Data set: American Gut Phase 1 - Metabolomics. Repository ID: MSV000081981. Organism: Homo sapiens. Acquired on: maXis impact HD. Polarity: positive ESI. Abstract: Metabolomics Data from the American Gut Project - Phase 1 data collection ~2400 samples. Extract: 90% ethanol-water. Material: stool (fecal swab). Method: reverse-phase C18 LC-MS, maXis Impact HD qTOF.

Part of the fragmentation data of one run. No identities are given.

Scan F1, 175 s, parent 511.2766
177.1176 [6] | 243.1163 [7] | 319.0115 [7] | 343.3254 [5] | 404.4136 [7] | 451.2047 [6] | 478.5806 [6] | 509.1600 [9] | 509.2210 [86] | 511.2703 [100]

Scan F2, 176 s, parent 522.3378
89.0595 [45] | 133.0858 [47] | 134.0895 [4] | 177.1120 [23] | 221.1376 [7] | 503.3066 [100] | 504.3088 [20] | 505.3115 [5] | 520.3331 [83] | 522.3397 [5]

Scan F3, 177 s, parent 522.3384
89.0596 [42] | 133.0858 [39] | 177.1125 [20] | 221.1375 [8] | 265.1653 [5] | 503.3064 [100] | 504.3097 [23] | 505.3120 [5] | 520.3332 [91] | 522.3391 [6]

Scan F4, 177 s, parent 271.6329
161.0654 [35] | 163.0278 [20] | 183.0785 [22] | 189.0444 [25] | 196.0873 [18] | 207.0529 [60] | 227.1059 [48] | 233.0673 [20] | 249.1187 [100] | 251.0816 [47]

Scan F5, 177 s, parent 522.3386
89.0594 [31] | 133.0856 [33] | 177.1121 [20] | 221.1388 [7] | 309.1906 [4] | 503.3062 [100] | 504.3094 [24] | 505.3113 [5] | 520.3322 [98] | 522.3378 [5]

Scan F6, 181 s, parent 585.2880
539.2688 [2] | 582.3195 [2] | 583.1779 [2] | 583.2952 [75] | 585.2883 [100]

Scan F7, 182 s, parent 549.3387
89.0594 [75] | 133.0855 [98] | 134.0888 [8] | 177.1117 [54] | 221.1385 [16] | 265.1663 [9] | 309.1916 [8] | 503.3086 [6] | 547.3325 [100] | 549.3385 [7]

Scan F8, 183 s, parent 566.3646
87.0441 [3] | 89.0596 [34] | 133.0856 [33] | 177.1119 [13] | 221.1395 [5] | 547.3329 [68] | 548.3361 [14] | 549.3389 [3] | 564.3595 [100] | 566.3636 [7]

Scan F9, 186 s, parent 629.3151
315.1570 [1] | 323.1415 [2] | 627.3224 [62] | 629.3146 [100]

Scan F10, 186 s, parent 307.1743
89.0600 [100] | 102.0682 [8] | 133.0868 [35] | 144.0741 [26] | 166.0909 [39] | 177.1131 [35] | 178.1184 [14] | 221.1328 [12] | 265.1648 [9] | 305.1528 [9]

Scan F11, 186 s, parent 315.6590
89.0582 [14] | 133.0856 [9] | 145.0182 [12] | 166.0917 [9] | 207.0538 [18] | 233.0689 [20] | 251.0825 [14] | 277.0962 [12] | 293.1458 [33] | 315.6587 [100]

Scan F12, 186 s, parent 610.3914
89.0594 [20] | 133.0857 [20] | 177.1123 [11] | 221.1380 [3] | 265.1647 [2] | 591.3577 [44] | 592.3625 [13] | 593.3639 [3] | 608.3849 [100] | 610.3903 [6]

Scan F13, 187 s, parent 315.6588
89.0589 [13] | 144.0742 [14] | 189.0454 [24] | 207.0556 [14] | 233.0685 [25] | 251.0789 [29] | 271.1288 [14] | 277.0917 [18] | 293.1440 [45] | 315.6584 [100]

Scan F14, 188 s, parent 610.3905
89.0590 [27] | 133.0855 [32] | 175.0983 [2] | 177.1123 [15] | 221.1387 [2] | 591.3582 [47] | 592.3613 [11] | 593.3627 [4] | 608.3848 [100] | 610.3923 [8]

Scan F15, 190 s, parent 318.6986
80.0541 [20] | 89.0595 [100] | 102.0677 [32] | 111.0720 [6] | 124.0809 [25] | 133.0854 [96] | 146.0933 [10] | 155.0993 [24] | 177.1117 [38] | 221.1369 [9]

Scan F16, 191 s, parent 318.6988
80.0544 [15] | 89.0592 [100] | 102.0668 [29] | 124.0809 [21] | 133.0855 [90] | 146.0938 [12] | 155.0993 [26] | 177.1124 [39] | 199.1258 [9] | 221.1391 [8]

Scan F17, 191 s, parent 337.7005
89.0592 [100] | 133.0844 [46] | 144.0770 [26] | 166.0915 [57] | 177.1109 [36] | 189.0417 [21] | 196.0852 [21] | 207.0550 [19] | 277.0913 [25] | 315.6589 [19]

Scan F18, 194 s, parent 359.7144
89.0598 [100] | 133.0855 [56] | 144.0788 [54] | 166.0909 [75] | 177.1117 [32] | 188.1040 [49] | 210.1148 [36] | 254.1407 [21] | 337.1715 [15] | 351.1996 [41]

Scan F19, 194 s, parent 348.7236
89.0594 [100] | 124.0800 [15] | 133.0867 [94] | 144.0774 [23] | 155.1005 [27] | 166.0906 [19] | 177.1127 [57] | 188.1048 [13] | 221.1386 [12] | 340.2122 [14]

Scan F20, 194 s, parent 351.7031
87.0452 [6] | 89.0595 [100] | 133.0855 [68] | 144.0776 [73] | 166.0896 [51] | 177.1139 [32] | 188.1040 [25] | 210.1186 [14] | 221.1396 [11] | 232.1313 [10]

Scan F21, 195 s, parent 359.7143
89.0591 [100] | 133.0856 [38] | 144.0767 [30] | 166.0895 [43] | 177.1094 [16] | 188.1046 [34] | 210.1181 [23] | 221.1383 [10] | 232.1304 [30] | 351.2030 [34]

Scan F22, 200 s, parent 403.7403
89.0588 [100] | 133.0851 [77] | 166.0910 [41] | 177.1104 [39] | 188.1039 [58] | 210.1151 [32] | 254.1421 [30] | 384.2393 [31] | 395.2276 [69] | 395.7290 [29]

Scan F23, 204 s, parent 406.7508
80.0542 [12] | 87.0455 [13] | 89.0597 [100] | 102.0681 [14] | 124.0813 [18] | 133.0857 [96] | 155.0987 [28] | 164.1041 [10] | 177.1122 [54] | 221.1373 [11]

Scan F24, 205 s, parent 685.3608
89.0630 [3] | 133.0767 [2] | 237.0178 [2] | 267.0405 [2] | 364.2936 [2] | 640.3535 [2] | 641.3660 [2] | 644.0218 [3] | 682.4091 [5] | 685.3619 [100]

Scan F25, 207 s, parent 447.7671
89.0585 [79] | 133.0853 [100] | 166.0910 [25] | 177.1124 [53] | 188.1058 [34] | 210.1144 [29] | 232.1303 [29] | 428.2614 [27] | 439.2541 [37] | 439.7538 [32]

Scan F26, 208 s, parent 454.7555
89.0591 [92] | 103.0369 [74] | 133.0838 [100] | 151.0679 [51] | 164.1047 [53] | 177.1139 [50] | 199.1199 [49] | 239.1206 [66] | 261.1250 [54] | 446.2491 [71]

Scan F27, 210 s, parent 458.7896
89.0593 [100] | 124.0801 [14] | 133.0858 [93] | 144.0783 [14] | 155.1000 [29] | 177.1111 [52] | 188.1044 [27] | 199.1254 [17] | 221.1390 [32] | 457.2351 [21]

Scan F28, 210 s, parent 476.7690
89.0609 [100] | 131.0697 [37] | 133.0873 [58] | 144.0789 [40] | 173.0808 [38] | 177.1127 [33] | 210.1171 [56] | 232.1336 [28] | 465.7768 [37] | 468.2619 [39]

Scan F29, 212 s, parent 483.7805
87.0450 [10] | 89.0598 [100] | 133.0856 [74] | 155.1022 [19] | 166.0902 [12] | 175.0919 [9] | 177.1128 [38] | 188.1046 [14] | 210.1153 [13] | 221.1369 [17]

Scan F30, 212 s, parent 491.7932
89.0595 [75] | 133.0857 [100] | 166.0874 [23] | 177.1140 [37] | 210.1158 [50] | 221.1410 [37] | 232.1260 [21] | 298.1674 [26] | 483.2754 [77] | 483.7798 [34]

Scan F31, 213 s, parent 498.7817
80.0533 [20] | 89.0590 [100] | 103.0402 [41] | 133.0853 [59] | 146.0946 [19] | 177.1117 [27] | 221.1381 [44] | 261.1337 [19] | 487.7937 [24] | 490.2790 [22]

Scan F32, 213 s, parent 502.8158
89.0598 [100] | 133.0856 [82] | 155.0997 [16] | 166.0892 [14] | 177.1129 [51] | 199.1246 [17] | 210.1150 [15] | 221.1392 [34] | 243.1531 [14] | 501.2614 [40]

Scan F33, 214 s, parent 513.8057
89.0594 [91] | 133.0854 [100] | 166.0901 [31] | 177.1109 [43] | 221.1377 [38] | 232.1312 [34] | 502.8140 [50] | 505.2929 [69] | 505.7918 [47] | 513.8043 [52]

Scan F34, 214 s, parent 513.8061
89.0596 [90] | 133.0846 [100] | 144.0786 [25] | 177.1114 [41] | 188.1045 [25] | 210.1136 [20] | 502.8163 [23] | 505.2983 [51] | 505.7911 [23] | 513.8004 [37]

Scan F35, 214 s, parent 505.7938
89.0594 [100] | 124.0816 [12] | 133.0853 [65] | 144.0785 [22] | 166.0893 [22] | 177.1114 [37] | 188.1063 [12] | 210.1167 [13] | 221.1371 [27] | 265.1649 [14]

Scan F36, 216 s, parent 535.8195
89.0595 [99] | 133.0856 [100] | 144.0776 [30] | 177.1152 [37] | 188.1026 [27] | 210.1176 [35] | 524.8303 [25] | 527.3083 [36] | 527.8073 [44] | 535.8223 [37]

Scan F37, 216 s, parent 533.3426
89.0601 [100] | 133.0850 [80] | 177.1127 [37] | 210.1175 [20] | 221.1391 [22] | 243.1490 [24] | 254.1453 [26] | 524.8322 [60] | 525.3265 [19] | 527.3132 [48]

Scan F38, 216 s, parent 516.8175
89.0595 [100] | 124.0806 [13] | 131.0736 [11] | 133.0854 [78] | 155.0992 [31] | 168.1077 [13] | 177.1125 [57] | 199.1249 [19] | 221.1393 [27] | 243.1492 [12]

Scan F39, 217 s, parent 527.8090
89.0588 [88] | 131.0726 [11] | 133.0856 [100] | 155.1014 [25] | 177.1126 [72] | 199.1308 [16] | 221.1401 [35] | 232.1327 [20] | 309.1881 [13] | 516.3061 [12]

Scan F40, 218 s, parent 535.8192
87.0450 [21] | 89.0602 [100] | 124.0817 [14] | 133.0855 [80] | 177.1126 [70] | 210.1181 [30] | 221.1389 [33] | 524.8279 [18] | 527.3024 [48] | 535.8194 [25]

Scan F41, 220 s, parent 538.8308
80.0545 [21] | 89.0589 [71] | 124.0793 [19] | 129.0562 [17] | 133.0870 [100] | 177.1128 [55] | 199.1299 [19] | 221.1366 [27] | 243.1465 [21] | 265.1659 [24]

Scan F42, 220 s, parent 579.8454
89.0595 [58] | 133.0847 [100] | 177.1094 [39] | 221.1381 [23] | 232.1317 [25] | 237.0767 [30] | 568.8596 [34] | 571.3306 [50] | 571.8345 [43] | 579.8404 [60]

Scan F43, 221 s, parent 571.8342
87.0452 [27] | 89.0596 [88] | 133.0870 [100] | 166.0901 [31] | 177.1125 [58] | 188.1045 [35] | 210.1131 [26] | 221.1385 [21] | 232.1320 [17] | 254.1410 [16]

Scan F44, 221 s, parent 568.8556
89.0597 [100] | 133.0853 [99] | 166.0905 [30] | 177.1126 [89] | 199.1247 [24] | 210.1219 [19] | 221.1380 [42] | 243.1488 [17] | 254.1437 [19] | 567.2955 [18]

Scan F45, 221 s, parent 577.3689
89.0607 [81] | 124.0830 [22] | 133.0856 [100] | 144.0780 [19] | 177.1127 [45] | 188.1091 [21] | 221.1373 [32] | 568.8554 [55] | 571.3362 [42] | 571.8328 [22]

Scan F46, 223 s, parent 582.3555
89.0590 [76] | 102.0676 [12] | 124.0806 [11] | 133.0853 [100] | 146.0947 [10] | 177.1106 [46] | 199.1260 [27] | 221.1377 [28] | 243.1494 [15] | 580.3551 [8]

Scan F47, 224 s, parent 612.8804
89.0585 [63] | 133.0856 [100] | 144.0777 [10] | 177.1137 [54] | 210.1139 [13] | 221.1370 [24] | 243.1510 [13] | 265.1601 [11] | 611.3223 [29] | 612.8785 [19]

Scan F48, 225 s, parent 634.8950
89.0592 [88] | 133.0851 [100] | 144.0785 [14] | 177.1141 [51] | 210.1145 [20] | 221.1379 [24] | 243.1488 [14] | 631.3686 [14] | 633.3433 [42] | 634.8925 [38]

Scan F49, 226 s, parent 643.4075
89.0598 [83] | 133.0857 [100] | 177.1114 [28] | 243.1533 [23] | 634.8898 [46] | 635.3890 [32] | 637.3757 [47] | 637.8759 [19] | 641.3555 [17] | 643.4125 [59]

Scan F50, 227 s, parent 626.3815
89.0608 [18] | 133.0860 [31] | 155.0995 [7] | 199.1263 [7] | 221.1396 [10] | 243.1531 [7] | 245.9395 [5] | 541.0141 [11] | 623.0312 [100] | 624.0331 [29]

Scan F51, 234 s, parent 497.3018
89.0595 [35] | 133.0857 [42] | 144.0780 [8] | 155.0990 [11] | 166.0916 [10] | 177.1130 [15] | 199.1247 [8] | 215.1277 [100] | 303.1788 [8] | 479.2798 [24]

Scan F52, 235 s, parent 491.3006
80.0551 [45] | 89.0589 [36] | 102.0664 [46] | 124.0809 [16] | 133.0857 [100] | 155.0993 [22] | 177.1138 [48] | 185.1181 [27] | 199.1257 [28] | 489.2375 [30]

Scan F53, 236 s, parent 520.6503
87.0449 [11] | 89.0607 [37] | 124.0815 [30] | 133.0863 [100] | 144.0785 [18] | 146.0949 [17] | 168.1063 [15] | 177.1116 [42] | 221.1371 [28] | 243.1536 [14]

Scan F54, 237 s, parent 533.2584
89.0578 [25] | 131.0690 [12] | 133.0851 [42] | 166.0902 [16] | 177.1138 [24] | 188.1024 [12] | 210.1143 [8] | 221.1357 [10] | 475.2541 [9] | 533.2565 [100]

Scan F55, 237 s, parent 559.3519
89.0592 [9] | 197.1188 [7] | 215.1278 [100] | 216.1319 [11] | 259.1537 [12] | 303.1826 [8] | 523.3087 [23] | 524.3149 [8] | 541.3222 [25] | 559.3495 [16]

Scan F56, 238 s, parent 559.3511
89.0587 [14] | 215.1282 [100] | 216.1335 [14] | 259.1545 [12] | 303.1799 [11] | 347.2063 [6] | 523.3138 [12] | 541.3223 [13] | 542.3246 [6] | 559.3483 [8]

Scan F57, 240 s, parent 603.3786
89.0596 [8] | 215.1274 [100] | 216.1285 [10] | 259.1560 [13] | 303.1777 [17] | 347.2057 [6] | 567.3394 [20] | 585.3501 [17] | 586.3493 [7] | 603.3760 [26]

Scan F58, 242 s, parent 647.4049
89.0593 [9] | 133.0843 [10] | 197.1169 [7] | 215.1283 [100] | 216.1333 [8] | 259.1550 [14] | 303.1805 [11] | 611.3644 [12] | 629.3726 [12] | 647.4066 [27]

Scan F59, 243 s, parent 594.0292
89.0604 [76] | 102.0642 [18] | 133.0852 [100] | 144.0795 [22] | 155.1006 [32] | 166.0858 [16] | 168.1101 [36] | 177.1124 [66] | 221.1306 [15] | 592.3186 [20]

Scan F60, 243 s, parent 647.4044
89.0606 [5] | 133.0848 [5] | 215.1277 [100] | 216.1318 [13] | 259.1534 [11] | 303.1819 [11] | 611.3616 [10] | 629.3770 [11] | 630.3737 [5] | 647.4075 [20]
